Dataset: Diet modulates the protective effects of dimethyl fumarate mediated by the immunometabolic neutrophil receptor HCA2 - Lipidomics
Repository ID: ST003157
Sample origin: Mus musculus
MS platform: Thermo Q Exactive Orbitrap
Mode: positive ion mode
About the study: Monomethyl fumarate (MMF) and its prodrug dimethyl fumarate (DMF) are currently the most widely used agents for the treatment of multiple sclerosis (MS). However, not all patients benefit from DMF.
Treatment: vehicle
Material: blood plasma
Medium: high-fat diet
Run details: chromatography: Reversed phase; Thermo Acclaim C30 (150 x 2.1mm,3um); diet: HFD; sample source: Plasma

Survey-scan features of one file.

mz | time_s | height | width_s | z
1702.096 | 464 | 3.6e6 | 13 | 1
1584.595 | 464 | 3.4e6 | 13 | -
1643.594 | 464 | 3.1e6 | 13 | -
1644.098 | 464 | 2.9e6 | 11 | 1
788.519 | 464 | 2.8e6 | 15 | 1
829.047 | 464 | 2.6e6 | 15 | -
1598.613 | 464 | 2.5e6 | 13 | -
1495.118 | 464 | 2.5e6 | 13 | -
738.503 | 464 | 2.5e6 | 13 | 1
1618.589 | 464 | 1.8e6 | 13 | -
1220.836 | 464 | 1.7e6 | 16 | -
2391.652 | 464 | 1.6e6 | 11 | -
913.524 | 464 | 1.6e6 | 16 | -
804.043 | 464 | 1.5e6 | 15 | -
964.520 | 464 | 1.4e6 | 15 | 1
1389.024 | 464 | 1.2e6 | 16 | 1
597.484 | 464 | 1.2e6 | 15 | -
1240.314 | 464 | 1.1e6 | 13 | 2
1595.085 | 464 | 1.1e6 | 12 | 1
1274.312 | 464 | 9.7e5 | 12 | -
1650.076 | 464 | 9.6e5 | 15 | -
1576.610 | 464 | 8.6e5 | 22 | -
884.583 | 464 | 8.3e5 | 18 | -
1589.115 | 464 | 8.3e5 | 12 | -
1636.605 | 464 | 8.2e5 | 19 | -
910.549 | 464 | 8.0e5 | 15 | -
692.521 | 464 | 7.5e5 | 13 | -
886.507 | 464 | 7.1e5 | 18 | -
1622.606 | 464 | 6.9e5 | 22 | 2
719.459 | 464 | 6.7e5 | 18 | -
756.496 | 468 | 1.7e6 | 18 | -
980.681 | 468 | 1.1e6 | 18 | 2
1672.077 | 468 | 7.9e5 | 32 | -
1674.077 | 468 | 5.2e5 | 31 | -
818.566 | 471 | 5.3e6 | 19 | 1
1709.055 | 471 | 1.5e6 | 11 | -
1617.083 | 471 | 1.3e6 | 29 | 1
765.561 | 471 | 9.0e5 | 31 | -
865.618 | 471 | 6.8e5 | 18 | -
859.530 | 474 | 9.5e6 | 11 | 1
